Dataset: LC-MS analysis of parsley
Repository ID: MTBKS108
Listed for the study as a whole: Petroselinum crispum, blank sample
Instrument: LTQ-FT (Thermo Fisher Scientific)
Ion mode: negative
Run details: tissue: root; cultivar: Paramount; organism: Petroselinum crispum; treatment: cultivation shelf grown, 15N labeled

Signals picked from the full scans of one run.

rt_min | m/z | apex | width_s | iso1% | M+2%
9.94 | 1015.334 | 1.6e4 | 39 | - | -
9.94 | 1105.527 | 1.5e4 | 19 | - | -
9.94 | 1116.317 | 1.5e4 | 37 | 92 | -
9.94 | 989.337 | 1.4e4 | 37 | - | -
9.94 | 1026.499 | 1.3e4 | 32 | 93 | -
9.94 | 1381.896 | 1.3e4 | 30 | - | -
9.94 | 1043.830 | 1.2e4 | 42 | - | -
9.94 | 1075.322 | 1.2e4 | 19 | 155 | -
9.96 | 700.886 | 4.9e4 | 48 | - | -
9.96 | 816.866 | 4.3e4 | 42 | 67 | -
9.96 | 831.364 | 4.2e4 | 42 | - | -
9.96 | 559.410 | 3.5e4 | 46 | 58 | -
9.96 | 842.863 | 2.6e4 | 32 | - | -
9.96 | 889.354 | 2.5e4 | 39 | - | -
9.96 | 772.374 | 2.2e4 | 39 | - | -
9.96 | 1159.811 | 1.9e4 | 32 | - | -
9.96 | 1074.324 | 1.8e4 | 37 | 130 | -
9.96 | 615.797 | 1.7e4 | 46 | - | -
9.96 | 1018.332 | 1.7e4 | 42 | 117 | -
9.96 | 829.366 | 1.6e4 | 39 | 162 | -
9.96 | 832.863 | 1.6e4 | 39 | - | -
9.96 | 807.535 | 1.6e4 | 39 | 114 | -
9.96 | 996.503 | 1.5e4 | 23 | - | -
9.96 | 389.942 | 1.3e4 | 31 | - | -
9.96 | 987.172 | 1.2e4 | 20 | - | -
9.96 | 768.875 | 1.2e4 | 14 | 120 | -
9.96 | 922.515 | 1.2e4 | 28 | 108 | -
9.96 | 947.844 | 1.1e4 | 37 | - | -
9.96 | 943.347 | 1.1e4 | 20 | - | -
9.99 | 504.915 | 6.2e4 | 52 | - | -
9.99 | 389.938 | 5.1e4 | 54 | 23 | -
9.99 | 558.411 | 4.1e4 | 39 | - | -
9.99 | 601.902 | 3.2e4 | 42 | - | -
9.99 | 1187.805 | 2.7e4 | 27 | - | -
9.99 | 602.902 | 2.6e4 | 44 | 100 | -
9.99 | 671.890 | 2.5e4 | 44 | - | -
9.99 | 618.894 | 2.5e4 | 48 | - | -
9.99 | 789.370 | 2.1e4 | 39 | - | -
9.99 | 702.386 | 2.0e4 | 46 | - | -
9.99 | 806.869 | 2.0e4 | 32 | - | -
9.99 | 561.909 | 2.0e4 | 46 | - | -
9.99 | 847.076 | 1.9e4 | 48 | - | -
9.99 | 761.875 | 1.8e4 | 46 | - | -
9.99 | 839.172 | 1.8e4 | 48 | - | -
9.99 | 715.384 | 1.7e4 | 30 | 137 | -
9.99 | 1001.337 | 1.6e4 | 37 | - | -
9.99 | 1348.941 | 1.5e4 | 50 | - | -
9.99 | 1059.326 | 1.3e4 | 39 | 113 | -
9.99 | 997.170 | 1.3e4 | 26 | - | -
9.99 | 680.878 | 1.3e4 | 21 | - | -
9.99 | 860.359 | 1.3e4 | 14 | - | -
9.99 | 1141.481 | 1.2e4 | 27 | - | -
9.99 | 1074.490 | 1.2e4 | 30 | 191 | -
10.02 | 474.923 | 6.6e4 | 52 | 41 | 23
10.02 | 672.391 | 3.7e4 | 48 | - | -
10.02 | 789.870 | 3.3e4 | 42 | 65 | -
10.02 | 944.845 | 3.0e4 | 32 | 127 | -
10.02 | 646.893 | 2.6e4 | 35 | - | -
10.02 | 717.382 | 2.5e4 | 39 | 77 | -
10.02 | 872.857 | 2.3e4 | 42 | 106 | -
10.02 | 988.338 | 1.8e4 | 17 | - | -
10.02 | 274.963 | 1.7e4 | 25 | - | -
10.02 | 503.418 | 1.5e4 | 46 | - | -
10.02 | 1074.157 | 1.5e4 | 25 | - | -
10.02 | 912.185 | 1.5e4 | 35 | - | -
10.02 | 1186.805 | 1.5e4 | 37 | - | -
10.02 | 1302.786 | 1.5e4 | 23 | - | -
10.02 | 1130.815 | 1.5e4 | 27 | - | -
10.02 | 1072.324 | 1.4e4 | 12 | - | -
10.02 | 998.503 | 1.4e4 | 17 | - | -
10.05 | 674.888 | 5.8e4 | 48 | 54 | -
10.05 | 964.837 | 4.4e4 | 48 | - | -
10.05 | 888.355 | 4.4e4 | 39 | 64 | -
10.05 | 703.885 | 4.3e4 | 37 | - | -
10.05 | 774.373 | 4.2e4 | 42 | 78 | 25
10.05 | 674.390 | 4.2e4 | 35 | - | -
10.05 | 831.864 | 3.3e4 | 37 | 100 | -
10.05 | 959.343 | 3.0e4 | 37 | 72 | 62
10.05 | 759.376 | 2.7e4 | 25 | - | -
10.05 | 615.401 | 2.7e4 | 39 | - | -
10.05 | 903.352 | 2.6e4 | 39 | 143 | -
10.05 | 989.838 | 2.1e4 | 35 | - | -
10.05 | 818.365 | 2.1e4 | 37 | 119 | -
10.05 | 518.467 | 2.1e4 | 50 | - | -
10.05 | 1073.325 | 1.9e4 | 21 | 140 | -
10.05 | 275.957 | 1.9e4 | 52 | - | -
10.05 | 943.846 | 1.9e4 | 37 | - | -
10.05 | 483.725 | 1.6e4 | 50 | - | -
10.05 | 1343.903 | 1.6e4 | 48 | - | -
10.05 | 1044.829 | 1.6e4 | 37 | 65 | -
10.05 | 518.093 | 1.6e4 | 50 | - | -
10.05 | 480.494 | 1.5e4 | 48 | - | -
10.05 | 1070.821 | 1.4e4 | 20 | 79 | -
10.05 | 559.454 | 1.4e4 | 44 | - | -
10.05 | 883.188 | 1.3e4 | 29 | 104 | -
10.05 | 933.845 | 1.2e4 | 14 | - | -
10.05 | 1112.153 | 1.1e4 | 18 | - | -
10.05 | 1026.164 | 1.1e4 | 17 | - | -
10.08 | 702.884 | 5.8e4 | 42 | - | -
10.08 | 759.877 | 4.7e4 | 39 | 68 | -
10.08 | 845.362 | 4.0e4 | 42 | - | -
10.08 | 562.956 | 3.8e4 | 48 | - | -
10.08 | 962.256 | 3.7e4 | 50 | - | -
10.08 | 729.381 | 3.7e4 | 46 | - | -
10.08 | 602.402 | 3.5e4 | 42 | - | -
10.08 | 967.432 | 3.3e4 | 50 | - | -
10.08 | 931.847 | 3.2e4 | 39 | - | -
10.08 | 900.854 | 3.0e4 | 37 | 99 | -
10.08 | 1120.627 | 2.9e4 | 50 | - | -
10.08 | 561.199 | 2.6e4 | 50 | - | -
10.08 | 959.689 | 2.6e4 | 50 | - | -
10.08 | 544.413 | 2.5e4 | 39 | - | -
10.08 | 630.878 | 2.5e4 | 18 | - | -
10.08 | 610.571 | 2.4e4 | 44 | - | -
10.08 | 1002.336 | 2.2e4 | 44 | 127 | -
10.08 | 1045.830 | 2.1e4 | 37 | 76 | -
10.08 | 617.399 | 2.0e4 | 17 | - | -
10.08 | 958.343 | 1.9e4 | 42 | - | -
10.08 | 758.377 | 1.9e4 | 37 | - | -
10.08 | 1014.834 | 1.8e4 | 27 | - | -
10.08 | 835.864 | 1.8e4 | 18 | 85 | -
10.08 | 613.696 | 1.7e4 | 48 | - | -
10.08 | 889.854 | 1.7e4 | 35 | 76 | -
10.08 | 988.172 | 1.7e4 | 23 | - | -
10.08 | 1101.819 | 1.6e4 | 32 | 98 | 105
10.08 | 843.363 | 1.5e4 | 44 | - | -
10.08 | 520.718 | 1.4e4 | 48 | - | -
10.08 | 502.524 | 1.4e4 | 26 | - | -
10.08 | 671.969 | 1.3e4 | 48 | - | -
10.08 | 158.979 | 1.3e4 | 50 | - | -
10.08 | 841.134 | 1.3e4 | 37 | - | -
10.08 | 562.516 | 1.3e4 | 46 | - | -
10.08 | 516.234 | 1.3e4 | 48 | - | -
10.08 | 488.422 | 1.3e4 | 25 | - | -
10.08 | 560.762 | 1.2e4 | 48 | - | -
10.08 | 520.341 | 1.2e4 | 37 | - | -
10.08 | 882.189 | 1.2e4 | 27 | - | -
10.08 | 1035.831 | 1.2e4 | 32 | - | -
10.08 | 920.516 | 1.2e4 | 35 | 140 | -
10.08 | 657.893 | 1.2e4 | 10 | - | -
10.08 | 345.489 | 1.2e4 | 25 | - | -
10.08 | 661.392 | 1.1e4 | 17 | - | -
10.11 | 644.896 | 4.1e4 | 42 | - | -
10.11 | 519.215 | 4.0e4 | 50 | 29 | -
10.11 | 517.720 | 3.9e4 | 50 | - | -
10.11 | 614.745 | 3.4e4 | 50 | - | -
10.11 | 562.076 | 3.3e4 | 50 | - | -
10.11 | 612.651 | 3.1e4 | 50 | - | -
10.11 | 560.325 | 2.6e4 | 48 | - | -
10.11 | 677.028 | 2.6e4 | 48 | - | -
10.11 | 614.193 | 2.5e4 | 25 | - | -
10.11 | 587.406 | 2.4e4 | 37 | - | -
10.11 | 690.966 | 2.4e4 | 46 | - | -
10.11 | 703.384 | 2.2e4 | 27 | 57 | -
10.11 | 557.910 | 2.2e4 | 48 | - | -
10.11 | 530.914 | 2.1e4 | 42 | - | -
10.11 | 737.869 | 1.7e4 | 22 | 108 | -
10.11 | 789.673 | 1.6e4 | 39 | - | -
10.11 | 930.348 | 1.6e4 | 37 | - | -
10.11 | 1003.833 | 1.6e4 | 35 | - | -
10.11 | 482.104 | 1.5e4 | 50 | - | -
10.11 | 997.838 | 1.5e4 | 14 | - | -
10.11 | 541.901 | 1.5e4 | 26 | - | -
10.11 | 966.133 | 1.4e4 | 52 | - | -
10.11 | 845.086 | 1.4e4 | 52 | - | -
10.11 | 404.915 | 1.4e4 | 24 | - | -
10.11 | 681.379 | 1.3e4 | 30 | 93 | -
10.11 | 276.954 | 1.2e4 | 18 | - | -
10.11 | 768.209 | 1.2e4 | 13 | - | -
10.14 | 701.887 | 6.1e4 | 42 | - | -
10.14 | 473.926 | 6.1e4 | 52 | - | -
10.14 | 788.870 | 4.7e4 | 44 | - | -
10.14 | 786.872 | 4.3e4 | 44 | - | -
10.14 | 402.917 | 4.3e4 | 25 | - | -
10.14 | 843.105 | 4.0e4 | 48 | - | -
10.14 | 873.857 | 3.6e4 | 39 | 67 | -
10.14 | 588.405 | 3.2e4 | 44 | - | -
10.14 | 516.976 | 3.2e4 | 50 | - | -
10.14 | 1124.129 | 3.0e4 | 44 | - | -
10.14 | 988.839 | 2.9e4 | 32 | - | -
10.14 | 158.978 | 2.7e4 | 52 | - | -
10.14 | 944.346 | 2.7e4 | 37 | - | -
10.14 | 732.379 | 2.7e4 | 39 | - | -
10.14 | 602.883 | 2.7e4 | 23 | 54 | 58
10.14 | 716.883 | 2.6e4 | 48 | 72 | -
10.14 | 659.892 | 2.5e4 | 42 | - | -
10.14 | 1127.652 | 2.5e4 | 48 | - | -
10.14 | 1122.375 | 2.4e4 | 42 | - | -
10.14 | 481.137 | 2.3e4 | 50 | - | -
10.14 | 673.226 | 2.3e4 | 48 | - | -
10.14 | 875.356 | 2.2e4 | 39 | - | -
10.14 | 675.756 | 2.1e4 | 48 | - | -
10.14 | 745.860 | 1.9e4 | 21 | 68 | -
10.14 | 518.840 | 1.9e4 | 46 | - | -
10.14 | 814.867 | 1.8e4 | 48 | - | -
10.14 | 1125.888 | 1.8e4 | 42 | - | -
10.14 | 479.853 | 1.8e4 | 46 | - | -
10.14 | 591.901 | 1.7e4 | 44 | - | -
10.14 | 288.937 | 1.7e4 | 28 | - | -
10.14 | 912.851 | 1.6e4 | 25 | - | -
10.14 | 947.343 | 1.6e4 | 35 | - | -
10.14 | 632.875 | 1.5e4 | 12 | - | -
10.14 | 911.519 | 1.5e4 | 17 | - | -
10.14 | 1129.422 | 1.5e4 | 39 | - | -
10.14 | 853.850 | 1.4e4 | 13 | - | -
10.14 | 688.868 | 1.4e4 | 8 | - | -
10.14 | 806.535 | 1.4e4 | 37 | - | -
10.14 | 647.893 | 1.3e4 | 42 | - | -
10.14 | 530.416 | 1.3e4 | 48 | - | -
10.14 | 828.863 | 1.3e4 | 14 | - | -
10.14 | 674.488 | 1.3e4 | 48 | - | -
10.14 | 561.637 | 1.2e4 | 48 | - | -
10.14 | 450.508 | 1.2e4 | 51 | - | -
10.14 | 619.896 | 1.2e4 | 42 | - | -
10.14 | 859.841 | 1.1e4 | 11 | - | -
10.17 | 601.404 | 2.4e4 | 44 | - | -
10.17 | 704.881 | 1.9e4 | 39 | 71 | -
10.17 | 986.839 | 1.8e4 | 32 | - | -
10.17 | 846.080 | 1.7e4 | 44 | - | -
10.17 | 519.590 | 1.6e4 | 39 | 62 | -
10.17 | 744.859 | 1.6e4 | 23 | - | -
10.17 | 483.075 | 1.6e4 | 48 | - | -
10.17 | 1354.020 | 1.4e4 | 46 | - | -
10.17 | 676.886 | 1.3e4 | 13 | - | -
10.17 | 590.908 | 1.2e4 | 42 | - | -
10.17 | 895.843 | 1.2e4 | 14 | - | -
10.17 | 1160.309 | 1.2e4 | 14 | - | -
10.21 | 614.213 | 2.0e4 | 17 | - | -
10.21 | 531.873 | 1.9e4 | 22 | - | -
10.21 | 417.893 | 1.6e4 | 22 | - | -
10.21 | 552.793 | 1.5e4 | 17 | - | -
10.21 | 1381.943 | 1.3e4 | 7 | - | -
10.21 | 631.879 | 1.3e4 | 18 | - | -
10.21 | 303.912 | 1.2e4 | 9 | - | -
10.33 | 418.890 | 1.2e4 | 9 | - | -
10.53 | 314.864 | 2.9e4 | 9 | - | -
10.53 | 440.994 | 1.6e4 | 9 | - | -
10.57 | 428.818 | 1.6e4 | 9 | - | -
10.57 | 576.918 | 1.5e4 | 9 | - | -
10.57 | 450.788 | 1.5e4 | 9 | - | -
10.57 | 398.825 | 1.3e4 | 9 | - | -
10.57 | 478.950 | 1.2e4 | 11 | - | -
10.61 | 466.774 | 2.6e4 | 11 | - | -
10.61 | 330.851 | 2.4e4 | 11 | - | -
10.61 | 450.800 | 1.9e4 | 9 | - | -
10.61 | 614.873 | 1.5e4 | 9 | - | -
10.61 | 586.723 | 1.4e4 | 9 | - | -
10.64 | 504.730 | 6.5e4 | 11 | - | -
10.64 | 368.807 | 4.9e4 | 11 | - | -
10.64 | 488.756 | 4.8e4 | 11 | - | -
10.64 | 624.679 | 3.7e4 | 8 | - | -
10.64 | 232.883 | 3.3e4 | 13 | - | -
10.64 | 640.653 | 3.2e4 | 11 | - | -
10.64 | 352.832 | 3.0e4 | 13 | - | -
10.64 | 472.782 | 1.8e4 | 8 | - | -
10.64 | 608.705 | 1.7e4 | 8 | - | -
10.64 | 642.650 | 1.5e4 | 13 | - | -
10.64 | 506.727 | 1.3e4 | 17 | - | -
10.64 | 626.675 | 1.3e4 | 13 | - | -
10.67 | 662.635 | 3.8e4 | 10 | - | -
10.67 | 300.871 | 3.8e4 | 26 | - | -
10.67 | 510.738 | 3.4e4 | 13 | - | -
10.67 | 436.794 | 2.9e4 | 23 | - | -
10.67 | 684.616 | 2.7e4 | 10 | - | -
10.67 | 390.788 | 2.7e4 | 23 | - | -
10.67 | 646.661 | 2.0e4 | 8 | - | -
10.67 | 664.632 | 1.7e4 | 10 | - | -
10.67 | 528.709 | 1.6e4 | 23 | - | -
10.67 | 668.642 | 1.2e4 | 10 | - | -
10.71 | 594.699 | 1.6e4 | 14 | - | -
10.71 | 614.195 | 1.5e4 | 14 | - | -
10.71 | 318.842 | 1.3e4 | 12 | - | -
10.71 | 532.720 | 1.3e4 | 21 | - | -
10.75 | 722.572 | 2.4e4 | 21 | - | -
10.75 | 492.721 | 2.1e4 | 21 | - | -
10.75 | 542.737 | 1.3e4 | 20 | - | -
10.78 | 338.827 | 2.6e4 | 21 | - | -
10.82 | 596.667 | 3.1e4 | 20 | - | -
10.82 | 614.182 | 2.5e4 | 11 | - | -
10.82 | 618.649 | 2.0e4 | 20 | - | -
10.82 | 702.609 | 1.8e4 | 17 | - | -
10.82 | 650.625 | 1.7e4 | 20 | - | -
10.82 | 322.853 | 1.2e4 | 26 | - | -
10.82 | 332.870 | 1.2e4 | 22 | - | -
10.85 | 354.800 | 2.8e4 | 22 | - | -
10.85 | 506.750 | 1.9e4 | 23 | - | -
10.85 | 680.627 | 1.8e4 | 20 | - | -
10.85 | 786.571 | 1.8e4 | 17 | - | -
10.85 | 786.520 | 1.5e4 | 15 | - | -
10.85 | 772.543 | 1.5e4 | 15 | - | -
10.85 | 670.609 | 1.5e4 | 15 | - | -
10.85 | 248.909 | 1.3e4 | 17 | - | -
10.85 | 736.554 | 1.3e4 | 15 | - | -
10.85 | 490.775 | 1.3e4 | 15 | - | -
10.85 | 828.517 | 1.2e4 | 15 | - | -
10.85 | 440.760 | 1.2e4 | 17 | - | -
10.85 | 960.451 | 1.2e4 | 15 | - | -
10.89 | 612.641 | 3.1e4 | 20 | - | -
10.89 | 576.683 | 2.7e4 | 17 | - | -
10.89 | 180.922 | 2.4e4 | 9 | - | -
10.89 | 544.683 | 2.4e4 | 23 | - | -
10.89 | 512.706 | 2.2e4 | 15 | - | -
10.89 | 602.624 | 1.8e4 | 11 | - | -
10.89 | 976.425 | 1.5e4 | 17 | - | -
10.89 | 428.745 | 1.4e4 | 17 | - | -
10.89 | 1028.389 | 1.3e4 | 25 | - | -
10.93 | 452.768 | 6.8e4 | 23 | - | -
10.93 | 626.647 | 6.6e4 | 20 | - | -
10.93 | 574.685 | 5.9e4 | 20 | - | -
10.93 | 438.762 | 5.0e4 | 22 | - | -
10.93 | 474.750 | 4.8e4 | 24 | - | -
10.93 | 610.673 | 4.3e4 | 21 | - | -
10.93 | 678.608 | 4.1e4 | 11 | - | -
10.93 | 700.590 | 4.0e4 | 23 | - | -
10.93 | 738.545 | 3.8e4 | 9 | - | -
10.93 | 716.564 | 3.8e4 | 17 | - | -
10.93 | 558.711 | 3.7e4 | 22 | - | -
10.93 | 406.762 | 3.2e4 | 23 | - | -
10.93 | 180.921 | 3.1e4 | 24 | - | -
10.93 | 628.644 | 3.0e4 | 13 | - | -
10.93 | 718.561 | 2.8e4 | 9 | - | -
10.93 | 548.694 | 2.7e4 | 23 | - | -
10.93 | 564.667 | 2.7e4 | 26 | - | -
10.93 | 680.605 | 2.3e4 | 9 | - | -
10.93 | 666.600 | 2.2e4 | 15 | - | -
10.93 | 632.655 | 2.1e4 | 21 | - | -
10.93 | 580.693 | 2.1e4 | 22 | - | -
10.93 | 384.832 | 2.1e4 | 24 | - | -
10.93 | 614.639 | 1.9e4 | 15 | - | -
10.93 | 770.546 | 1.9e4 | 17 | - | -
10.93 | 458.776 | 1.8e4 | 23 | - | -
10.93 | 800.527 | 1.7e4 | 11 | - | -
10.93 | 810.499 | 1.7e4 | 15 | - | -
10.93 | 698.599 | 1.7e4 | 17 | - | -
10.93 | 634.623 | 1.7e4 | 17 | - | -
10.93 | 580.641 | 1.6e4 | 21 | - | -
10.93 | 740.543 | 1.5e4 | 15 | - | -
10.93 | 612.671 | 1.4e4 | 21 | - | -
10.93 | 822.508 | 1.3e4 | 17 | - | -
10.93 | 552.789 | 1.3e4 | 23 | - | -
10.93 | 682.626 | 1.2e4 | 13 | - | -
10.93 | 824.505 | 1.2e4 | 17 | - | -
10.96 | 664.602 | 3.5e4 | 20 | - | -
10.96 | 648.628 | 3.2e4 | 21 | - | -
10.96 | 696.602 | 2.7e4 | 15 | - | -
10.96 | 422.788 | 2.6e4 | 22 | - | -
10.96 | 686.583 | 2.0e4 | 15 | - | -
10.96 | 754.571 | 1.9e4 | 17 | - | -
10.96 | 808.502 | 1.9e4 | 15 | - | -
10.96 | 748.565 | 1.8e4 | 11 | - | -
10.96 | 704.553 | 1.7e4 | 11 | - | -
10.96 | 830.432 | 1.7e4 | 13 | - | -
10.96 | 586.649 | 1.5e4 | 11 | - | -
10.96 | 756.518 | 1.4e4 | 13 | - | -
10.96 | 921.306 | 1.3e4 | 20 | - | -
10.96 | 454.767 | 1.3e4 | 21 | - | -
10.96 | 750.561 | 1.2e4 | 17 | - | -
10.96 | 710.607 | 1.2e4 | 15 | - | -
10.96 | 806.533 | 1.2e4 | 17 | - | -
11.00 | 264.883 | 5.7e4 | 23 | - | -
11.00 | 560.679 | 4.5e4 | 19 | - | -
11.00 | 628.666 | 4.0e4 | 21 | - | -
11.00 | 348.844 | 3.8e4 | 14 | - | -
11.00 | 544.705 | 3.3e4 | 22 | - | -
11.00 | 718.583 | 3.0e4 | 20 | - | -
11.00 | 522.723 | 2.9e4 | 19 | - | -
11.00 | 646.638 | 2.5e4 | 9 | - | -
11.00 | 528.731 | 2.4e4 | 23 | - | -
11.00 | 818.519 | 2.4e4 | 11 | - | -
11.00 | 734.556 | 2.2e4 | 13 | - | -
11.00 | 804.543 | 2.2e4 | 15 | - | -
11.00 | 476.718 | 2.1e4 | 15 | - | -
11.00 | 524.721 | 2.0e4 | 17 | - | -
11.00 | 954.495 | 1.9e4 | 17 | - | -
11.00 | 972.465 | 1.9e4 | 15 | - | -
11.00 | 614.691 | 1.9e4 | 21 | - | -
11.00 | 714.625 | 1.7e4 | 17 | - | -
11.00 | 720.581 | 1.7e4 | 17 | - | -
11.00 | 820.517 | 1.6e4 | 20 | - | -
11.00 | 658.646 | 1.5e4 | 20 | - | -
11.00 | 546.703 | 1.5e4 | 19 | - | -
11.00 | 368.516 | 1.3e4 | 23 | - | -
11.00 | 406.814 | 1.3e4 | 20 | - | -
11.04 | 386.800 | 6.1e4 | 10 | - | -
11.04 | 470.761 | 6.0e4 | 12 | - | -
11.04 | 380.843 | 6.0e4 | 11 | - | -
11.04 | 728.601 | 5.0e4 | 8 | - | -
11.04 | 644.640 | 4.3e4 | 10 | - | -
11.04 | 712.628 | 4.2e4 | 8 | - | -
11.04 | 454.787 | 3.8e4 | 10 | - | -
11.04 | 212.920 | 3.2e4 | 19 | - | -
11.04 | 880.550 | 3.2e4 | 8 | - | -
11.04 | 882.549 | 3.2e4 | 11 | - | -
11.04 | 812.564 | 3.1e4 | 13 | - | -
11.04 | 302.839 | 3.1e4 | 21 | - | -
11.04 | 696.652 | 2.9e4 | 6 | - | -
11.04 | 796.589 | 2.9e4 | 13 | - | -
11.04 | 814.561 | 2.6e4 | 13 | - | -
11.04 | 730.599 | 2.4e4 | 13 | - | -
11.04 | 612.692 | 2.3e4 | 19 | - | -
